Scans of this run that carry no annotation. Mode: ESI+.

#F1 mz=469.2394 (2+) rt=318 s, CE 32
70.0652 999
72.0809 716
187.1441 523
86.0965 362
110.0714 341
84.0445 341
130.0500 269
136.0757 232
147.0763 232
84.0808 203
101.0710 182
129.1021 139
195.0862 88
115.0502 86
296.1993 73
201.1237 70
173.1290 70
183.1134 64
102.0548 57
652.9474 56
188.1470 53
223.1098 52
142.1230 50
202.1226 49
74.0602 47
215.1386 43
167.0907 43
647.2716 42

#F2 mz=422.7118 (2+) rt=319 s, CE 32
182.0813 999
136.0758 527
165.0548 399
84.0445 193
241.0818 112
195.0769 104
213.0873 98
183.0848 80
167.0816 53
293.1132 47
123.0441 44
102.0550 42
147.0443 38
166.0579 35
119.0494 31
137.0793 31

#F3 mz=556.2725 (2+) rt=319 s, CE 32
556.2740 999
187.1081 685
110.0715 463
156.0771 307
215.1026 263
201.1237 263
449.2252 174
798.3771 158
84.0444 137
897.4371 128
203.2230 120
86.0965 118
84.0808 108
669.3353 96
129.1385 95
142.0860 90
112.1121 88
229.1188 88
129.1027 85
130.0501 73
136.0757 69
449.7283 65
127.0869 64
799.3825 58
956.4691 57
147.0765 57
101.0713 55
183.1121 54

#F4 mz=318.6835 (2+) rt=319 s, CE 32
318.6830 999
295.6797 395
130.0503 303
84.0445 192
110.0715 182
246.1552 176
269.1580 139
255.1605 129
296.1797 102
352.2489 97
232.1563 96
156.0763 89
309.6778 82
218.1590 80
292.1588 74
218.8687 72
295.1633 61
204.6342 60
246.6537 58
454.2683 54
286.6736 54
255.6599 53
85.0284 52
241.1640 44
269.6590 44
310.1772 42
287.1761 39
272.6815 37

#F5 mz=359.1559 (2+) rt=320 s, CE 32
129.1019 999
433.2018 782
84.0809 469
84.0447 402
110.0717 381
72.0810 376
257.1124 317
88.0397 311
102.0554 299
239.1027 267
98.9004 251
376.4989 250
148.0600 243
470.3583 241
148.2109 235
140.0892 234
275.9326 224
140.0339 219
399.9559 216
152.0688 214
70.0654 208

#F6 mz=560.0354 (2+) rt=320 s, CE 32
110.0714 999
136.0754 331
548.2535 244
84.0445 242
219.1122 150
648.6337 146
84.0809 133
543.9988 130
111.0749 113
263.1396 107
548.4832 107
209.1402 106
182.0813 105
86.0967 103
129.1015 98
165.0545 98
101.0710 82
648.9682 74
137.0793 70
162.0923 70
384.1650 67
544.2419 59
164.1184 51
247.1092 50
166.0604 50
642.9564 50
237.1342 47
83.0604 43

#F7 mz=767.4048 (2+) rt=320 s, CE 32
767.4016 999
110.0715 143
462.2963 89
129.1020 67
758.8973 58
758.3725 49
431.2747 47
132.0767 39
761.0625 35
761.3896 33
662.3127 27
722.8801 26
760.7224 25
920.5626 24
715.3741 24
761.7070 24
136.0749 24
226.0835 23
195.0848 22
759.3785 21
215.8666 21
588.8466 20
115.0496 19
225.1023 18
302.7961 18
749.9016 17
580.3145 17
358.1394 17

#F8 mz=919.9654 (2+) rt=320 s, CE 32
919.9683 999
871.3859 252
900.0851 216
129.1028 167
867.0652 131
406.2695 123
365.4828 114
360.5451 104

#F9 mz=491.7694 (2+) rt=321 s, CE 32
116.0707 999
86.0966 726
129.1023 623
460.1001 611
491.7661 446
72.0810 416
84.0810 398
84.0443 357
110.0712 300
70.0652 291
478.1096 271
269.0471 253
432.1115 196
297.0398 187
102.0548 158
867.4546 154
420.2397 123
754.3629 122
223.0400 112
251.0339 110
434.2404 106
868.4449 100
156.0771 96
147.0779 89
101.0714 87
130.0504 86
240.1359 84
129.0675 77

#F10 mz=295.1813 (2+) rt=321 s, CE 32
129.1024 999
74.0602 739
84.0445 509
72.0810 387
240.1339 327
84.0809 298
118.0866 251
56.0499 220
86.0965 199
359.2680 185
203.1026 184
371.2287 171
295.1804 160
488.3043 153
250.8931 116
236.8786 110
286.1767 98
353.2199 91
208.8842 90
185.0938 80
268.9056 79
272.1799 73
222.1234 72
470.3022 68
258.1451 67
472.2757 67
140.0720 64
190.8721 63

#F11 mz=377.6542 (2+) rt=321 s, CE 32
363.6567 999
70.0653 927
270.6156 432
110.0714 374
364.1573 317
235.1189 303
187.0904 280
86.0964 236
155.1185 203
286.0972 187
74.0060 183
540.2233 154
298.6023 121
315.1285 116
142.0693 106
166.0623 100
286.5981 87
269.6075 79
346.1151 78
271.1155 71
189.1064 71
443.1694 59
207.1264 59
98.0607 53
241.0788 52
320.1394 45
266.6046 45
596.1880 43

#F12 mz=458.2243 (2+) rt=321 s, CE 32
129.1024 999
458.2295 785
72.0810 691
84.0448 435
84.0803 416
201.1234 396
110.0740 392
328.1153 344
240.1352 277
399.6860 261
86.0970 246
118.0867 200
128.0710 193
233.1149 192
101.0718 170
88.0397 166
110.0578 163
253.0823 160
271.0918 148
489.2664 143
102.0555 137
239.1488 137
199.0721 136
399.1895 130
363.1638 125
361.2092 115
310.1059 115
70.0653 112

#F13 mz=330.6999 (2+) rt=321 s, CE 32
129.1024 999
74.0602 839
72.0809 739
90.0551 648
272.1787 647
84.0445 451
84.0809 427
203.1027 340
86.0966 291
240.1343 246
430.3036 203
272.6803 200
472.2780 198
56.0497 185
231.0986 159
371.2298 141
330.7009 140
140.0706 138
263.1730 137
189.1235 115
185.0925 112
168.0656 109
183.1504 106
313.2598 103
454.2699 102
185.1643 94
258.1435 93
559.3517 91

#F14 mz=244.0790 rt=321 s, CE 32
244.0767 999
198.1132 128
142.0513 85
226.0681 80
181.9179 73
229.9305 70
185.9105 69
169.0870 53
229.9995 50
85.0286 44
86.0964 41
197.9454 40
219.8753 37

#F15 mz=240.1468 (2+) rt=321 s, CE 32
231.1424 999
181.9173 702
153.1028 652
226.0481 645
81.0699 612
209.1467 537
129.1024 467
99.0802 416
225.9434 351
72.0810 322
242.0403 246
152.0942 241
100.0759 221
145.0871 213
130.0977 191
229.0005 183
227.0252 176
103.7963 162
64.0432 158

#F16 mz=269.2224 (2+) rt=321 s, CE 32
260.7093 999
128.1127 996
112.1119 959
269.2227 956
84.0806 927
260.2098 775
98.0968 561
251.7041 535
119.5991 480
81.0705 441
58.0649 439
84.9597 345
237.0755 330
251.2020 327
462.9243 326
108.2050 324
73.9334 313
209.8225 303
189.7238 302
71.1148 290
101.0063 290
72.0451 281
238.5303 278
292.1490 266

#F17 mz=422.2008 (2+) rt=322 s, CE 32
182.0812 999
136.0759 564
70.0653 456
165.0550 402
84.0444 218
229.1554 147
241.0813 141
87.0554 122
195.0762 114
213.0888 99
88.0393 83
110.0721 75
615.2584 72
102.0549 66
86.0967 55
84.0809 51
598.2156 51
614.3143 51
129.0661 47
167.0819 46
293.1123 40
123.0451 39
422.1961 39
120.0816 37
556.2090 36
230.0791 36
129.1027 35
182.1178 35

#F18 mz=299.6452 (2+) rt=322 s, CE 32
281.0503 999
110.0714 686
283.0401 500
116.0708 319
285.0249 315
302.0592 301
251.1522 281
118.0496 258
282.0537 251
74.0602 241
205.0808 161
253.1291 161
284.0394 148
72.0443 130
235.1150 126
70.0654 125
265.0193 123
366.2135 119
187.0698 101
73.0462 93
234.1230 89
267.0056 87
159.0783 83
166.0633 82
223.1559 77
338.1813 77
266.0194 74
141.0668 73

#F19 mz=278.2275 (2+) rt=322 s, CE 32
110.0711 999
205.9872 769
116.0696 538
263.9058 532
149.0231 461
262.8248 425
208.8828 415
128.1127 359
264.8705 341
165.9923 316
86.0958 306
219.8669 304
197.4820 278
156.0762 276
236.6179 268
98.3013 265
409.0552 264
191.6573 260
90.9479 248
69.8120 229

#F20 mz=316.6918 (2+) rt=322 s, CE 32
116.0704 999
307.6884 979
152.0567 773
173.1285 759
299.1980 668
298.6801 610
84.0810 605
316.6937 546
302.0594 418
96.4347 274
52.4784 266
95.1318 265
76.6466 263
139.9884 254
88.4876 252

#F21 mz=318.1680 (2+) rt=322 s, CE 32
318.1677 999
295.1656 515
110.0715 262
286.1595 232
203.6285 185
309.1621 176
295.6666 161
85.0286 116
130.0493 91
286.6595 86
84.0445 85
156.0764 76
309.6650 67
245.1483 47
277.1524 44
254.1522 41
226.6322 38
204.1288 36
109.0646 36
350.2345 34
194.6216 34
272.1606 34
268.1512 34
185.0961 33
81.0699 28
277.6537 28
291.1516 26
231.1487 25

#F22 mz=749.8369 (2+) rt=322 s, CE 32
110.0721 999
136.0762 803
129.1033 373
745.8548 349
746.1131 294
745.5987 251
138.0547 242
147.0744 197
697.3195 196
186.0763 186
221.0934 185
109.6515 167

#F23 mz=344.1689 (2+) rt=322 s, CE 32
110.0715 999
70.0289 870
159.0927 802
253.0932 729
130.0652 727
188.0715 579
74.0235 318
321.1205 284
368.1205 263
201.1240 261
572.2076 187
88.0395 186
212.0551 185
266.1721 172
483.1454 163
225.0994 142
312.1175 137
263.6044 135
170.0612 128
202.1284 114
236.0662 112
235.0837 96
571.8540 90
335.1068 89
86.0963 85
206.0941 84
297.8819 82
158.0844 81

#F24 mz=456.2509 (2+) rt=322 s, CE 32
201.1234 999
456.2509 517
110.0714 490
86.0965 319
266.1610 149
229.1179 145
129.1023 128
248.1590 124
683.3842 106
88.0395 92
385.2194 90
447.2448 87
183.1135 86
141.1024 81
84.0810 73
156.1026 70
87.0555 66
342.1962 66
569.3418 60
251.1498 57
202.1265 56
447.7376 54
684.3766 48
398.7365 48
564.3254 44
343.1620 44
158.0931 43
498.3073 42

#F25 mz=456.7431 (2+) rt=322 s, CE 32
201.1234 999
110.0714 511
86.0965 342
456.7500 228
229.1181 149
129.1023 139
266.1614 129
88.0393 109
248.1580 106
683.3826 96
385.2205 83
141.1022 81
84.0808 81
202.1272 81
183.1129 80
156.1016 66
87.0554 66
342.1951 61
251.1508 58
684.3721 58
447.7428 57
398.7368 50
447.2484 49
569.3432 48
343.1586 46
158.0928 46
186.0870 42
436.2269 42

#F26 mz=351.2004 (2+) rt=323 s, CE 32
274.1872 999
186.1238 869
72.0809 618
175.1190 360
488.2842 331
334.1734 221
389.2132 203
214.1187 192
169.0975 190
141.1024 177
127.0867 161
88.0393 142
152.0705 95
87.0556 89
275.1914 88
158.0926 79
70.0652 75
489.2855 72
187.1024 69
142.0980 68
257.1607 66
251.1384 64
334.6742 50
313.1737 49
116.0705 48
597.3304 40
98.0243 35
112.0869 31

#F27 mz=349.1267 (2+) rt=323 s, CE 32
327.6575 999
86.0966 596
327.1173 564
270.5907 479
327.1950 337
248.0784 298
292.1416 247
270.6496 224
261.6436 181
262.0786 177
247.5872 172
168.5531 168
271.0907 140
318.1871 135
166.0984 99
183.5593 95
261.0576 89
249.6608 88
239.0756 85
84.0446 81
253.0716 76
72.0813 74
129.1023 72
234.6292 71
285.6082 70
136.0755 65
395.1355 65
84.0810 64

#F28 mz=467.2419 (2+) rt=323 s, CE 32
467.2414 999
129.1025 466
110.0713 401
201.1231 391
407.7139 360
84.0810 315
86.0968 272
72.0807 196
458.2406 165
408.2077 155
458.7331 127
136.0753 116
84.0443 114
229.1196 103
147.0766 92
658.3229 90
706.3556 80
586.3065 76
105.0658 72
216.0991 72
251.1006 72
248.1565 70
705.3544 69
302.7689 69
416.7132 69
686.3173 68
88.0395 66
87.0553 64

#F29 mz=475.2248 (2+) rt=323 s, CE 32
475.2220 999
415.6960 491
110.0713 377
129.1024 308
358.1795 292
84.0809 276
416.1900 239
86.0963 213
404.8831 211
72.0808 210
84.0447 164
453.2072 162
395.6973 137
444.2185 137
466.2207 135
130.0502 130
358.6817 127
301.6392 125
147.0773 125
386.7076 119
244.6192 113
302.1349 97
466.7110 93
293.1297 91
424.7008 88
417.7118 87
453.7042 87
70.0655 83

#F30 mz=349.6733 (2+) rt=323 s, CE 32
327.6581 999
270.5908 675
86.0963 582
327.2081 525
327.1303 435
349.6717 351
248.0806 310
270.6499 286
328.1646 266
261.6435 231
292.1406 228
70.0653 221
110.0717 187
318.1878 151
168.5533 150
203.1025 146
183.5580 146
84.0445 146
343.5325 132
261.5835 130
234.6280 128
247.5862 124
271.0870 118
84.0804 114
262.0778 112
239.0754 109
129.1034 104
166.0986 102

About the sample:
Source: Homo sapiens
Acquired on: Thermo Q Exactive HF-X Orbitrap
Study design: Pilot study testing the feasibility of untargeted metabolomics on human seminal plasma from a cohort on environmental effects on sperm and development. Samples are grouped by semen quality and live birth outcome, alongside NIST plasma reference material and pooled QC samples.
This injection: clinical group: normal semen quality; material: seminal plasma; birth outcome: Not-live birth; chromatography: Reversed phase; Acquity UPLC HSS T3 C18 (100 x 2.1mm, 1.8um)
Dataset: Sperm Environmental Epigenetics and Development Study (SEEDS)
